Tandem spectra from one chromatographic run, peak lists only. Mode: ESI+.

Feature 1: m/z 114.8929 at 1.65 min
BEGIN PEAKS
69.0697  70.3
72.0805  92.6
79.0539  100.0
96.0805  89.7
97.0909  26.4
END PEAKS

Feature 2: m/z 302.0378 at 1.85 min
BEGIN PEAKS
51.0237  4.7
53.0082  4.7
80.9478  54.2
81.1042  5.0
92.9365  5.1
112.8954  8.0
226.0681  13.1
244.0784  100.0
261.0127  5.3
270.0410  4.5
END PEAKS

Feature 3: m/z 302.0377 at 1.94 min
BEGIN PEAKS
57.9625  5.0
80.9478  48.9
104.0079  5.5
104.9919  10.7
112.8955  16.1
226.0681  6.6
226.1201  5.8
244.0783  100.0
END PEAKS

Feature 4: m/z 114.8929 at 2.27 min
BEGIN PEAKS
69.0697  30.7
72.0806  78.9
74.0598  28.4
79.0539  100.0
91.0572  37.3
96.0805  31.9
97.0646  26.5
END PEAKS

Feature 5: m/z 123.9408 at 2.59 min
BEGIN PEAKS
83.0601  100.0
96.0442  36.0
107.0600  38.0
END PEAKS

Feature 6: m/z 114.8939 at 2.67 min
BEGIN PEAKS
67.9371  25.2
69.0697  44.9
72.0805  74.1
72.0826  28.2
79.0539  100.0
88.8741  26.1
96.0803  76.6
END PEAKS

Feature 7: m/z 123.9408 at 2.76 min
BEGIN PEAKS
65.0270  28.2
80.0493  33.5
82.0523  47.9
82.8978  28.5
83.0601  100.0
83.0984  34.5
96.0442  61.9
96.0981  29.5
END PEAKS

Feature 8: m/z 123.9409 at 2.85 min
BEGIN PEAKS
60.0234  45.2
80.0492  90.4
83.0603  100.0
96.0442  60.3
112.0392  57.3
END PEAKS

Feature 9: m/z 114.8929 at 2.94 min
BEGIN PEAKS
62.0386  25.2
72.0806  56.4
76.9700  26.1
79.0540  99.9
96.0805  100.0
END PEAKS

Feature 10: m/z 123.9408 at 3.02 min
BEGIN PEAKS
76.8942  28.6
83.0601  100.0
107.0602  43.9
END PEAKS

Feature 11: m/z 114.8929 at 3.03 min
BEGIN PEAKS
64.8898  31.4
72.0805  94.0
74.0599  30.2
79.0540  81.7
96.0804  100.0
97.0647  26.4
END PEAKS

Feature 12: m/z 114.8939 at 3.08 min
BEGIN PEAKS
58.0119  25.4
69.8930  29.8
72.0805  62.3
79.0540  100.0
79.0564  40.8
96.0805  82.6
END PEAKS

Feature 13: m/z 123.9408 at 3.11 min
BEGIN PEAKS
62.9693  29.2
80.0493  40.6
82.0524  58.7
83.0602  100.0
121.0214  33.1
END PEAKS

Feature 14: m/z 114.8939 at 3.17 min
BEGIN PEAKS
72.0806  72.3
79.0541  100.0
96.0804  60.1
97.0647  28.1
114.8929  20.2
END PEAKS

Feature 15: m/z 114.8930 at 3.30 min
BEGIN PEAKS
69.0697  33.4
72.0805  75.0
79.0541  100.0
96.0805  50.5
END PEAKS

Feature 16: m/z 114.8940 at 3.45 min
BEGIN PEAKS
69.0697  44.3
72.0806  85.1
79.0540  100.0
96.0806  81.7
97.0647  51.5
END PEAKS

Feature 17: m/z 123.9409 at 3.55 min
BEGIN PEAKS
68.0646  31.9
80.0492  46.9
83.0601  100.0
86.0846  32.2
105.8723  36.8
107.0603  47.9
END PEAKS

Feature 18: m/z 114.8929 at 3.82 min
BEGIN PEAKS
69.0696  50.4
72.0806  93.3
79.0540  100.0
91.0571  34.7
96.0805  84.3
END PEAKS

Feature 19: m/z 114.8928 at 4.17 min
BEGIN PEAKS
69.0698  45.2
70.0730  26.3
71.9488  28.6
72.0806  78.2
79.0540  100.0
96.0806  92.5
END PEAKS

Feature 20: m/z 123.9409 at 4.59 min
BEGIN PEAKS
52.9178  28.1
68.9696  27.4
70.0141  26.2
80.0492  60.4
82.0523  55.9
83.0601  100.0
107.0602  29.9
112.0966  28.0
END PEAKS

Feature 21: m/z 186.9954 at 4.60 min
BEGIN PEAKS
104.9921  100.0
105.0546  5.4
112.8953  9.3
END PEAKS

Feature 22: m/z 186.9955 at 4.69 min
BEGIN PEAKS
50.4934  5.9
56.1494  5.4
59.0343  5.3
59.2017  5.3
68.8175  6.2
98.3547  6.3
101.4078  6.2
104.9921  100.0
107.7888  5.1
127.2828  6.2
137.3293  6.5
173.4753  17.0
176.2873  6.8
END PEAKS

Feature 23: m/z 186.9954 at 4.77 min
BEGIN PEAKS
90.0170  4.7
104.9921  100.0
112.8954  7.1
153.0157  4.5
END PEAKS

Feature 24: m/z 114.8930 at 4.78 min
BEGIN PEAKS
69.0697  50.5
72.0805  69.9
79.0540  100.0
91.0572  33.8
96.0804  76.8
114.8931  30.4
END PEAKS

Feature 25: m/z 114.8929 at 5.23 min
BEGIN PEAKS
69.0697  55.4
72.0806  77.3
74.0599  26.6
79.0540  100.0
96.0806  49.1
97.0645  55.7
105.0278  26.6
END PEAKS

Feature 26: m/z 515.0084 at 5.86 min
BEGIN PEAKS
104.9921  89.9
128.9532  6.3
186.9948  74.4
268.9974  100.0
292.9586  1.9
351.0000  2.5
433.0016  1.8
END PEAKS

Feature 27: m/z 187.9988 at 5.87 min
BEGIN PEAKS
52.7095  4.6
74.7299  4.9
75.2636  4.6
81.5537  4.1
102.2263  5.9
104.9921  90.1
105.9955  100.0
124.2751  4.6
142.8629  4.8
173.4774  43.7
END PEAKS

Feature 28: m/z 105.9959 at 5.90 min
BEGIN PEAKS
70.0651  58.1
83.9673  6.2
88.0756  100.0
END PEAKS

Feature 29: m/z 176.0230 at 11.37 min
BEGIN PEAKS
51.7586  5.4
57.9823  6.9
58.4745  5.9
65.8382  6.8
90.3553  6.4
93.8915  6.2
118.0860  100.0
161.6124  6.0
166.5101  6.5
173.4722  11.1
173.4811  10.8
END PEAKS

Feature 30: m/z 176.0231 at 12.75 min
BEGIN PEAKS
62.9017  5.5
91.9745  5.8
118.0860  100.0
170.9308  6.7
END PEAKS

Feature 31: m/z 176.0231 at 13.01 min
BEGIN PEAKS
50.9112  5.6
58.8955  5.5
98.9751  12.1
117.0138  5.8
118.0860  100.0
END PEAKS

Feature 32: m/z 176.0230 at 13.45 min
BEGIN PEAKS
90.9237  6.5
98.9750  17.1
116.9856  8.0
118.0860  100.0
END PEAKS

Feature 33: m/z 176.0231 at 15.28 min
BEGIN PEAKS
88.9194  5.7
98.9751  36.4
116.9856  18.6
118.0861  100.0
134.9965  6.2
136.0883  5.6
END PEAKS

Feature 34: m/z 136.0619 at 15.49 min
BEGIN PEAKS
119.0349  22.9
136.0615  100.0
END PEAKS

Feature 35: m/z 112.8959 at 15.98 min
BEGIN PEAKS
58.0040  6.9
70.0651  69.6
81.0571  16.4
96.0807  100.0
END PEAKS

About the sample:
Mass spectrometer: Thermo Fusion
This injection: method: positive ion mode; run type: standard; material: metabolite standards
Data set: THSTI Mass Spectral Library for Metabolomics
